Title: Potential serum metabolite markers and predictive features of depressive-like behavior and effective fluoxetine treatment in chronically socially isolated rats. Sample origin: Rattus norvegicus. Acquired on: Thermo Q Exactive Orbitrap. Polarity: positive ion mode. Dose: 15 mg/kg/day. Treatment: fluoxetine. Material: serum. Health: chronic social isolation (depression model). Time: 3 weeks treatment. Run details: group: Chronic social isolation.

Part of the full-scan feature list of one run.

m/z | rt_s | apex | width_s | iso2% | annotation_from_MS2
296.125 | 305 | 1.8e7 | 16 | 1 |
81.045 | 308 | 4.7e6 | 23 | - |
189.087 | 315 | 3.3e6 | 16 | - |
130.050 | 315 | 1.8e6 | 20 | - |
104.107 | 335 | 1.9e6 | 30 | - |
242.011 | 341 | 2.0e6 | 20 | 4 | C9H8NO5S+
426.357 | 348 | 1.1e7 | 13 | - | CAR 18:1, C25H47NO4 [M+H]+
328.138 | 348 | 4.8e6 | 17 | 2 | C15H22NO7+
428.373 | 348 | 4.1e6 | 13 | 5 |
424.341 | 351 | 4.5e6 | 13 | - | C25H46NO4+
253.100 | 358 | 4.4e7 | 13 | 5 | C12H17N2O2S+
400.341 | 358 | 9.8e6 | 17 | 3 | C23H46NO4+
370.294 | 361 | 2.0e6 | 13 | - | C21H40NO4+
190.049 | 361 | 1.7e6 | 17 | - |
372.310 | 365 | 4.9e6 | 13 | - | C21H42NO4+
219.174 | 365 | 2.6e6 | 13 | - |
294.154 | 368 | 2.3e7 | 23 | 1 |
344.279 | 374 | 2.9e6 | 13 | - |
252.078 | 378 | 7.3e6 | 16 | 32 | C13H15ClNO2+
83.060 | 381 | 1.0e8 | 30 | - |
81.045 | 381 | 6.4e6 | 13 | - |
95.060 | 384 | 2.8e6 | 172 | - | C5H7N2+
254.094 | 388 | 9.9e6 | 23 | - | C13H17ClNO2+
256.091 | 388 | 3.2e6 | 23 | 1 |
209.072 | 388 | 2.1e6 | 16 | - |
226.099 | 388 | 1.8e6 | 16 | 32 |
533.324 | 391 | 3.3e6 | 13 | - |
238.062 | 394 | 2.0e6 | 13 | 28 | C12H13ClNO2+
240.078 | 397 | 3.0e7 | 16 | 32 |
132.102 | 397 | 4.5e6 | 23 | - |
195.057 | 397 | 2.6e6 | 16 | 34 | C11H12ClO+
104.107 | 397 | 2.1e6 | 53 | - |
167.075 | 397 | 1.9e6 | 13 | - |
300.289 | 401 | 5.0e6 | 10 | - |
282.278 | 401 | 2.5e6 | 10 | - |
288.216 | 401 | 2.1e6 | 13 | - |
156.138 | 404 | 4.6e6 | 10 | - |
219.174 | 404 | 1.9e6 | 13 | - | C15H23O+
74.060 | 407 | 3.5e6 | 26 | - |
61.040 | 411 | 6.7e6 | 17 | - |
